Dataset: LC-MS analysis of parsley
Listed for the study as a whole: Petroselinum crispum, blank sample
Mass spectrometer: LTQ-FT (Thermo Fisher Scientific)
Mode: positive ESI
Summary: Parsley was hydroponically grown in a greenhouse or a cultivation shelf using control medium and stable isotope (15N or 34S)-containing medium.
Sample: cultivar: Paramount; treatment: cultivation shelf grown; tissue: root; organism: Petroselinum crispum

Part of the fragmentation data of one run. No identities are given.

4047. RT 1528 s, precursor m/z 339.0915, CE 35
	145.0030   7
	159.0320   7
	163.0322   26
	177.0763   3
	219.1755   7
	279.0842   2
	297.9965   5
	303.0074   5
	310.9113   2
	320.2198   18
	321.0095   100
	322.1989   3
	323.1306   2

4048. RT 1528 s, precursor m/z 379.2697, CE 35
	112.0322   5
	129.0731   23
	233.1628   2
	234.1138   4
	305.2291   100
	306.2402   19
	361.3106   18
	362.2600   6

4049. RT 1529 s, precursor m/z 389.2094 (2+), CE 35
	162.8970   5
	176.9917   7
	190.0693   7
	203.2384   5
	320.2373   2
	320.9862   21
	338.3177   2
	339.0283   14
	379.3223   100

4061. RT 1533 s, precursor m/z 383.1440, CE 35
	145.0944   3
	203.1241   11
	217.0663   6
	221.0073   10
	227.1475   5
	245.0716   11
	263.0754   65
	299.2016   3
	329.2351   4
	347.1829   13
	348.1258   6
	365.1960   100

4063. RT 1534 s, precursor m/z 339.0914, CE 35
	144.9387   5
	159.0432   6
	162.9982   28
	176.9548   3
	219.1982   9
	277.2415   2
	279.0211   9
	284.7271   2
	297.9688   2
	302.7598   9
	320.0814   29
	321.0639   100
	330.2050   5

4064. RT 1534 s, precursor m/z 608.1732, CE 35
	317.1030   20
	446.2262   100
	479.0814   7
	533.2492   2
	589.8069   3

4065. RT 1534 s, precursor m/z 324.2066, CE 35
	212.0963   3
	268.1742   100

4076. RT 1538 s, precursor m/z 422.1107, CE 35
	170.9620   35
	245.1661   2
	260.0296   100
	302.0656   3
	386.1319   4
	404.1625   7

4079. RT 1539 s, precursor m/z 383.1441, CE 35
	145.0365   3
	203.1054   11
	217.0985   5
	221.1106   11
	227.1317   5
	245.0980   8
	263.0465   68
	299.1436   3
	329.2053   3
	347.2087   12
	348.2279   7
	365.1956   100

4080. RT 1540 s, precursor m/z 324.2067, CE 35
	212.0502   3
	268.1453   100

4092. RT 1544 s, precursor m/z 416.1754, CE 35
	162.9158   4
	222.8882   3
	302.9344   4
	321.1375   45
	338.1921   15
	339.0145   100
	356.0183   3
	397.9865   5
	398.7191   7

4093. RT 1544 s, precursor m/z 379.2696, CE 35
	112.0778   4
	129.0764   20
	234.1470   4
	305.2239   100
	361.3069   21
	362.3385   3

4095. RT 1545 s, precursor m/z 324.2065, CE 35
	212.0770   4
	268.1797   100

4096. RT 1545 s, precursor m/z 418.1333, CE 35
	133.9976   5
	152.0107   13
	170.0825   21
	332.2770   27
	338.2214   6
	338.9288   2
	339.8938   6
	341.0903   2
	356.2091   40
	374.1898   100
	400.1924   52

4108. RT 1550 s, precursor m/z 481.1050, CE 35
	335.0779   3
	352.0892   100
	463.1646   6

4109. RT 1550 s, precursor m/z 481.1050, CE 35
	352.1192   100
	353.1233   21
	463.2281   6
	464.2476   2

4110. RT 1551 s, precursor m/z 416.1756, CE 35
	144.9187   2
	162.8716   7
	222.7723   5
	300.2294   2
	302.8641   4
	320.1868   6
	320.9482   64
	339.0625   100
	356.2317   3
	397.4552   4
	398.2906   5
	398.9856   9

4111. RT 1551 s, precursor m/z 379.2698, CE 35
	112.0409   5
	129.1584   21
	233.0946   2
	234.1480   5
	263.0977   2
	305.2155   100
	361.3179   24
	362.3332   3

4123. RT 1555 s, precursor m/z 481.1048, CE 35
	335.1208   2
	352.1167   100
	463.2293   7

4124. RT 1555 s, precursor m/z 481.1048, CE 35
	352.1368   100
	353.1015   18
	463.2015   6
	464.1737   2

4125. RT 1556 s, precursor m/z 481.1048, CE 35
	336.0800   3
	337.1179   2
	352.1875   36
	353.1789   75
	354.1151   100
	464.2339   8
	465.1905   9

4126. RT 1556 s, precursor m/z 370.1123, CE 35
	121.9777   2
	162.0632   5
	190.0733   9
	208.0966   100
	325.1280   3
	327.2070   7
	351.7066   5
	361.1385   4

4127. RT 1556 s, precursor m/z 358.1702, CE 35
	114.9902   3
	132.8225   2
	150.0213   4
	162.9140   4
	208.9283   10
	226.1096   5
	229.0853   3
	259.0057   20
	280.7020   2
	293.0374   2
	295.1322   100
	335.8308   2
	339.2431   9
	340.0829   25
	340.7938   58
	348.9759   5

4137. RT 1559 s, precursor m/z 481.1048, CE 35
	335.0995   2
	352.1070   100
	463.1762   7

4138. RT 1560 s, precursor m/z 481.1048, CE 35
	352.1160   100
	353.1330   27
	463.2188   6
	464.2736   3

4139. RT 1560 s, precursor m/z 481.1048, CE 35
	336.1440   3
	337.0234   2
	352.1243   38
	353.1403   78
	354.1147   100
	464.2581   7
	465.2563   7

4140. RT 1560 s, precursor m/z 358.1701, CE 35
	114.9415   5
	150.0131   6
	209.0379   9
	226.0779   4
	240.9009   3
	257.9954   5
	258.8531   27
	276.8888   2
	293.8595   8
	294.8669   100
	339.6686   11
	340.7946   56

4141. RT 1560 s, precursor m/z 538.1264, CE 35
	231.1560   6
	306.0531   10
	317.1166   5
	334.0405   100
	409.0706   73
	520.2261   11

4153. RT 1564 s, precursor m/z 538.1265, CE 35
	231.0598   6
	306.0622   11
	317.0911   4
	334.0624   100
	409.0698   69
	520.2350   11

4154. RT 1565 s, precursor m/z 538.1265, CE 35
	231.0522   7
	306.0480   10
	307.0969   5
	317.0366   5
	334.0528   100
	335.1527   45
	409.0797   76
	410.1735   34
	520.1986   10
	521.3162   8

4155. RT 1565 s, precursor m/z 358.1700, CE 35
	114.9833   7
	150.0573   4
	208.8018   10
	226.0252   4
	257.9289   5
	258.7500   31
	293.9226   7
	294.9644   100
	312.3377   3
	339.8015   11
	340.7765   51

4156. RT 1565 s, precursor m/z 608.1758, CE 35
	317.0556   28
	446.1473   100
	479.2418   6
	590.3212   2

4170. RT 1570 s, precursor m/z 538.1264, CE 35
	231.0689   5
	232.0899   2
	306.0572   10
	307.1239   4
	317.0875   4
	334.0537   100
	335.0775   34
	409.0853   82
	410.1112   27
	520.2336   10
	521.2009   6

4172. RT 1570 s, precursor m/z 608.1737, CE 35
	317.0898   31
	446.2207   100
	479.1604   8
	590.2847   3

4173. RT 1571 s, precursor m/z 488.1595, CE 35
	145.0178   3
	231.0735   12
	248.9305   100
	294.8303   4
	388.9105   4
	406.0540   14
	406.8663   45
	424.0363   7
	424.7115   49
	470.4157   3

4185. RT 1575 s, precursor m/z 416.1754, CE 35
	152.0598   2
	162.9485   6
	222.9385   3
	302.9174   4
	320.1140   6
	320.8806   58
	338.3479   20
	339.0605   100
	398.1065   3
	398.8458   9

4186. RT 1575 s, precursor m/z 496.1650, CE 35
	141.0501   2
	144.9867   9
	158.8596   5
	162.9362   19
	177.0685   4
	181.0422   2
	188.9755   3
	207.0898   13
	231.0149   10
	249.0434   12
	260.7401   3
	267.0518   62
	279.0062   4
	284.8170   7
	302.1992   2
	302.9589   42
	319.9340   12
	320.9008   100
	338.1332   9
	338.9904   34
	356.1550   44
	364.0725   3
	365.3538   2
	383.2306   6
	407.1937   5
	425.0408   7
	442.7453   5
	443.3505   3
	458.8486   2
	460.9456   3
	477.8649   3
	479.0338   4
	484.1736   3

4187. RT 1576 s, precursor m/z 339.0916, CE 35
	126.9684   2
	145.0259   7
	159.0148   9
	160.0676   3
	162.9632   20
	175.9661   2
	176.9925   21
	183.0746   11
	201.1113   3
	219.2262   34
	242.9068   3
	255.1408   5
	260.9872   6
	267.1775   6
	278.9331   3
	284.8615   4
	293.1863   4
	294.0934   4
	296.0989   2
	298.0941   3
	303.1869   23
	304.2461   38
	316.7472   2
	320.3916   47
	321.1946   100
	330.0869   3

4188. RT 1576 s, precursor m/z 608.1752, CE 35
	317.1241   28
	446.2542   100
	479.0866   8
	589.7151   2

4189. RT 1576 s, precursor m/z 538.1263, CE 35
	231.0753   6
	232.1725   2
	306.0781   10
	307.0740   5
	317.1385   5
	334.0806   100
	335.0447   38
	409.0826   92
	410.2172   35
	520.2466   10
	521.2334   7
